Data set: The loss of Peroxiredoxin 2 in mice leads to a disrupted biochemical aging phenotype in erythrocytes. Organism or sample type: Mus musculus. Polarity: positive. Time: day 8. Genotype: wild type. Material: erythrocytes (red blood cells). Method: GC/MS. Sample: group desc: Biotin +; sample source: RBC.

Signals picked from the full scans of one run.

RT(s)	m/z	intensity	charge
900	326.0	1.0e5	-
900	118.9	1.4e5	-
900	145.2	8.0e4	-
900	340.6	2.2e5	-
900	95.3	1.1e5	-
900	131.1	8.6e4	-
900	121.1	8.5e4	-
900	57.2	8.1e4	-
900	68.8	6.6e4	-
901	128.9	1.7e5	-
901	96.9	1.0e5	-
901	71.2	8.7e4	-
901	219.1	7.9e4	-
901	367.5	6.8e4	-
901	195.1	6.4e4	-
901	93.2	6.3e4	-
901	59.1	1.0e5	-
901	192.1	1.4e5	-
901	284.1	6.9e4	-
902	279.9	1.4e5	-
902	355.3	1.2e5	-
902	239.1	9.3e4	-
902	431.2	6.6e4	-
902	204.3	6.4e4	-
902	430.4	6.6e4	-
902	134.1	6.6e4	-
903	430.1	1.1e5	-
903	103.0	7.7e4	-
903	179.0	6.7e4	-
903	324.7	1.3e5	-
903	416.2	6.3e4	-
903	249.1	8.8e4	-
904	96.5	1.2e5	-
904	118.3	6.5e4	-
904	253.1	1.3e5	-
904	71.7	1.3e5	-
904	295.1	1.1e5	-
904	146.4	9.0e4	-
904	277.3	6.3e4	-
904	205.2	1.4e5	-
905	328.1	8.8e4	-
905	145.7	6.1e4	-
905	195.1	9.6e4	-
905	266.3	8.0e4	-
905	97.1	6.9e4	-
905	81.3	6.4e4	-
905	339.9	6.1e4	-
905	204.1	1.1e5	-
905	399.2	6.5e4	-
905	120.0	6.4e4	-
905	163.0	8.4e4	-
905	324.6	7.6e4	-
905	311.0	6.3e4	-
906	72.2	1.1e5	-
906	203.5	7.1e4	-
906	340.4	1.6e5	-
906	148.1	1.6e5	-
906	204.7	1.1e5	-
906	264.9	1.2e5	-
906	146.2	8.7e4	-
906	145.2	8.3e4	-
906	190.7	1.9e5	-
907	177.1	1.1e5	-
907	414.9	6.6e4	-
907	205.5	1.9e5	-
908	71.8	1.2e5	-
908	223.2	6.6e4	-
908	146.5	2.3e5	-
908	428.9	1.2e5	-
908	197.2	7.7e4	-
908	339.0	6.1e4	-
908	179.1	1.2e5	-
908	222.2	7.9e4	-
908	279.2	7.6e4	-
909	251.1	1.1e5	1
909	210.0	9.3e4	-
909	195.0	7.9e4	-
909	203.2	6.7e4	-
909	115.0	6.5e4	-
909	292.7	6.3e4	-
909	431.1	6.2e4	1
909	205.3	1.1e5	-
909	430.2	1.0e5	-
909	414.7	6.8e4	-
909	354.5	6.6e4	-
909	132.0	6.1e4	-
910	279.9	1.1e5	-
910	117.1	9.9e4	-
910	188.7	7.0e4	-
910	340.2	1.3e5	-
910	135.1	1.3e5	-
910	249.1	1.1e5	-
910	89.0	6.8e4	-
911	221.8	7.2e4	-
911	315.0	7.1e4	-
911	265.5	7.6e4	-
911	328.0	6.9e4	-
911	329.0	6.9e4	-
912	192.1	1.5e5	-
912	132.4	1.3e5	-
912	189.1	8.1e4	-
912	146.1	1.1e5	-
912	203.1	7.5e4	-
912	96.1	2.2e5	-
912	177.0	1.2e5	-
912	295.1	7.4e4	-
912	205.5	2.1e5	-
912	278.0	6.7e4	-
912	165.1	6.4e4	-
913	204.4	1.2e5	-
913	197.2	8.4e4	-
913	145.0	6.7e4	-
913	429.1	1.9e5	-
913	329.1	8.3e4	-
913	219.1	7.4e4	-
913	203.5	7.3e4	-
913	279.2	7.2e4	-
914	354.3	1.0e5	-
914	97.0	9.6e4	-
914	204.3	7.1e4	-
915	55.1	9.1e4	-
915	119.0	9.5e4	-
915	401.0	7.7e4	-
915	266.1	9.3e4	-
915	105.1	6.5e4	-
915	357.3	7.6e4	-
915	211.2	6.1e4	-
916	324.1	6.4e4	-
916	339.2	6.4e4	-
916	428.7	8.3e4	-
916	279.9	9.9e4	-
916	71.7	8.1e4	-
917	355.1	1.8e5	-
917	339.7	7.6e4	-
917	121.0	7.4e4	-
917	344.2	6.9e4	-
917	197.3	9.2e4	-
917	132.8	1.9e5	-
917	190.3	8.7e4	-
917	134.0	7.7e4	-
917	326.2	7.0e4	-
917	431.2	6.5e4	-
917	222.2	6.1e4	-
917	223.2	6.1e4	-
917	72.3	2.4e5	-
917	163.0	7.6e4	-
917	118.7	6.2e4	-
918	278.9	7.5e4	-
918	132.2	6.5e4	-
918	194.1	7.6e4	-
918	269.1	6.9e4	-
919	265.1	1.8e5	-
919	59.1	9.9e4	-
919	116.8	6.4e4	-
919	266.8	1.6e5	-
920	401.2	9.4e4	-
920	195.2	7.3e4	-
920	203.4	6.1e4	-
920	220.6	1.1e5	-
921	284.0	7.7e4	-
921	269.1	6.4e4	-
921	355.2	2.1e5	-
921	148.1	1.4e5	-
921	251.1	1.1e5	-
921	430.1	8.3e4	-
921	222.2	7.9e4	-
921	280.5	1.8e5	-
921	340.4	1.1e5	-
921	204.1	8.8e4	-
922	326.7	1.5e5	-
922	399.1	1.0e5	-
922	268.1	9.8e4	-
922	145.3	7.9e4	-
922	264.6	1.0e5	-
922	210.1	1.0e5	-
922	190.3	9.8e4	-
922	189.2	7.2e4	-
922	503.3	6.2e4	-
922	249.1	1.1e5	-
922	315.1	7.0e4	-
922	72.3	2.6e5	-
923	313.1	7.7e4	-
923	356.2	1.1e5	-
923	135.3	8.7e4	-
923	131.5	6.3e4	-
923	357.1	6.4e4	1
923	400.8	6.4e4	-
924	149.1	9.1e4	-
924	219.3	6.6e4	-
924	194.1	7.6e4	-
924	266.0	7.7e4	-
924	279.3	7.6e4	-
924	344.2	6.8e4	1
924	354.9	1.3e5	-
924	253.0	8.7e4	-
924	279.7	8.2e4	-
924	295.2	6.3e4	-
924	211.2	6.2e4	-
925	278.7	6.7e4	-
925	339.4	7.3e4	-
